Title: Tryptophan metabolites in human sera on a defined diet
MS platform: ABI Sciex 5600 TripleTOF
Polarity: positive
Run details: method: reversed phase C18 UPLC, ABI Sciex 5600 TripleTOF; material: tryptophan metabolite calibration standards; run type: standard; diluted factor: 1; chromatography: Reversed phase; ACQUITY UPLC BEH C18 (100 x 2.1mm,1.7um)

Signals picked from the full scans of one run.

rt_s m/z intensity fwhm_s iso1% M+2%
511 331.251 7.0e2 14 19 -
511 84.004 3.6e2 48 - -
511 226.113 3.0e2 11 - -
511 205.109 2.8e2 51 - -
511 309.263 2.5e2 14 - -
513 126.975 1.1e3 101 - -
513 97.973 8.0e2 34 - -
513 335.167 7.6e2 39 14 -
513 175.996 5.7e2 9 - -
513 149.038 5.2e2 46 - -
513 391.333 4.8e2 34 - -
513 279.127 3.7e2 16 - -
513 239.117 3.5e2 46 - -
513 122.976 2.8e2 48 - -
513 245.886 2.7e2 18 - -
513 129.066 2.6e2 25 - -
513 101.950 2.6e2 44 - -
515 55.012 3.5e2 41 - -
518 131.980 3.3e2 34 - -
522 98.993 2.6e2 12 - -
545 222.172 3.2e2 12 - -
547 236.967 3.9e2 46 - -
550 138.002 3.5e2 9 - -
554 119.096 3.4e2 9 - -
554 196.909 2.8e2 23 - -
561 68.016 1.4e3 16 - -
561 60.048 9.3e2 18 - -
561 55.938 6.7e2 21 - -
561 71.934 5.5e2 14 - -
561 84.004 3.9e2 16 - -
561 61.043 3.0e2 32 - -
561 70.996 2.9e2 21 - -
561 124.099 2.8e2 39 - -
566 80.055 7.5e2 18 - -
566 69.999 5.5e2 21 - -
566 53.017 5.0e2 16 - -
568 156.981 1.0e3 11 - -
568 352.357 9.5e2 11 - -
568 315.218 7.6e2 9 - -
568 335.167 5.3e2 23 - -
568 171.016 3.8e2 11 - -
568 245.884 3.7e2 16 - -
568 222.171 3.5e2 18 - -
568 129.984 3.3e2 14 - -
568 261.162 3.1e2 11 - -
568 300.182 2.7e2 18 - -
568 131.963 2.7e2 11 - -
568 123.110 2.6e2 16 - -
577 413.320 2.7e2 14 - -
589 213.135 2.5e2 23 - -
598 97.970 7.6e2 28 - -
607 56.053 2.6e2 14 - -
610 97.963 3.7e2 32 - -
610 161.029 2.6e2 83 - -
612 90.514 2.8e2 23 - -
619 97.974 6.0e2 18 - -
619 84.966 4.7e2 21 - -
619 151.091 3.9e2 12 - -
619 391.335 3.8e2 30 - -
619 138.993 3.3e2 30 - -
619 413.319 3.3e2 46 - -
619 108.091 3.3e2 74 - -
619 167.935 2.9e2 9 - -
619 109.111 2.7e2 21 - -
619 243.916 2.5e2 23 - -
621 55.012 3.9e2 67 - -
626 277.074 2.1e4 9 - -
626 213.171 1.4e3 14 - -
630 226.207 3.0e3 7 - -
630 335.168 6.9e2 57 25 -
630 217.130 4.9e2 64 - -
639 69.999 5.9e2 71 - -
639 84.003 3.5e2 18 - -
642 274.307 2.3e3 7 - -
642 352.358 6.4e2 57 - -
642 241.280 2.9e2 37 - -
646 239.117 4.6e2 67 - -
646 173.097 4.4e2 51 - -
646 237.175 3.2e2 18 - -
646 101.972 3.2e2 28 - -
658 290.305 6.0e2 9 - -
660 262.888 2.7e2 14 - -
662 128.964 8.7e2 21 - -
665 97.964 5.4e2 14 - -
665 300.181 3.0e2 9 - -
665 279.128 2.7e2 55 - -
665 313.183 2.5e2 41 - -
667 97.975 4.6e2 18 - -
690 55.011 4.1e2 32 - -
690 56.053 3.5e2 32 - -
692 128.964 8.8e2 14 - -
692 97.964 6.0e2 39 - -
692 143.974 5.8e2 44 - -
692 239.117 4.7e2 34 - -
692 117.970 3.9e2 28 - -
692 141.004 3.8e2 30 - -
692 99.959 3.2e2 9 - -
692 130.063 3.2e2 39 - -
692 101.972 2.7e2 11 - -
695 98.970 1.5e3 28 - -
695 124.977 1.4e3 28 - -
695 126.975 1.0e3 34 - -
695 100.965 7.3e2 34 - -
695 186.977 6.0e2 34 - -
695 136.075 3.9e2 28 - -
695 157.983 3.8e2 34 - -
695 236.966 2.9e2 25 - -
695 140.107 2.6e2 28 - -
697 158.170 1.7e3 11 15 -
697 311.283 4.4e2 7 - -
697 219.200 3.7e2 55 - -
697 210.113 3.7e2 9 - -
697 313.182 3.6e2 7 - -
697 279.196 3.4e2 18 - -
697 352.356 3.4e2 48 30 -
697 145.969 2.7e2 53 - -
697 246.891 2.6e2 16 - -
702 310.277 8.1e2 12 - -
702 236.195 2.6e2 34 - -
704 250.208 7.1e3 9 18 -
704 228.222 4.9e3 9 17 -
704 211.193 8.2e2 14 20 -
704 193.180 6.8e2 9 15 -
704 268.220 3.6e2 9 - -
704 175.168 3.5e2 14 - -
704 172.996 2.6e2 30 - -
704 266.184 2.5e2 9 - -
706 140.083 3.3e2 46 - -
706 90.515 3.2e2 34 - -
706 213.172 3.2e2 14 - -
706 208.969 2.6e2 44 - -
708 84.003 4.3e2 28 - -
708 70.997 2.8e2 16 - -
713 145.137 2.6e3 9 - -
713 257.102 2.5e3 14 25 -
713 223.090 1.5e3 14 - -
713 285.102 1.1e3 11 - -
713 195.095 6.4e2 14 - -
713 242.098 5.3e2 11 - -
720 209.108 2.5e2 28 - -
727 217.130 6.4e2 87 - -
727 193.144 3.7e2 9 - -
729 309.169 1.3e3 11 - -
729 271.222 8.5e2 14 - -
729 197.140 3.0e2 14 - -
734 177.074 5.3e2 14 - -
736 245.108 1.7e3 9 - -
736 149.039 1.4e3 9 17 -
738 335.168 8.1e2 11 31 -
738 350.299 7.6e2 14 22 20
738 173.097 5.2e2 32 - -
738 239.119 4.9e2 39 - -
738 195.933 4.0e2 11 - -
738 205.109 3.9e2 11 - -
738 236.194 3.8e2 11 - -
738 261.147 3.6e2 11 - -
738 305.196 3.3e2 64 - -
738 243.914 3.2e2 11 - -
738 213.171 2.5e2 44 - -
741 69.999 6.0e2 25 - -
741 55.011 4.0e2 28 - -
750 70.996 2.5e2 39 - -
754 251.210 2.9e2 21 - -
757 413.320 9.6e2 25 20 -
757 277.211 2.9e2 11 - -
757 291.193 2.7e2 14 - -
761 349.035 9.4e2 7 - -
761 351.033 8.2e2 7 - -
761 327.050 7.2e2 7 - -
761 253.028 3.0e2 7 - -
775 356.399 1.1e3 9 - -
782 163.130 1.0e3 14 - -
782 278.243 5.8e2 7 - -
782 256.260 4.6e2 12 - -
784 437.251 3.8e3 9 - -
784 415.265 3.4e3 14 - -
784 438.256 2.2e3 11 - -
784 135.094 5.2e2 16 - -
784 209.215 3.1e2 18 - -
787 195.124 2.1e3 23 20 -
787 167.088 2.1e3 23 17 -
789 249.212 3.9e2 23 - -
794 437.254 2.1e3 9 - -
794 186.206 5.5e2 14 - -
794 253.172 3.4e2 9 - -
794 237.174 3.4e2 9 - -
794 279.129 2.9e2 32 - -
798 337.148 1.1e3 7 - -
798 149.075 2.6e2 23 - -
800 223.137 5.9e2 9 - -
800 69.998 5.3e2 16 - -
800 307.227 4.5e2 9 - -
800 251.194 3.8e2 14 - -
800 90.515 3.2e2 76 - -
800 259.199 2.8e2 32 - -
805 253.210 9.2e2 21 - -
812 273.143 1.6e3 9 - -
812 211.136 1.3e3 9 - -
812 430.946 1.2e3 9 - -
812 281.086 1.2e3 18 - -
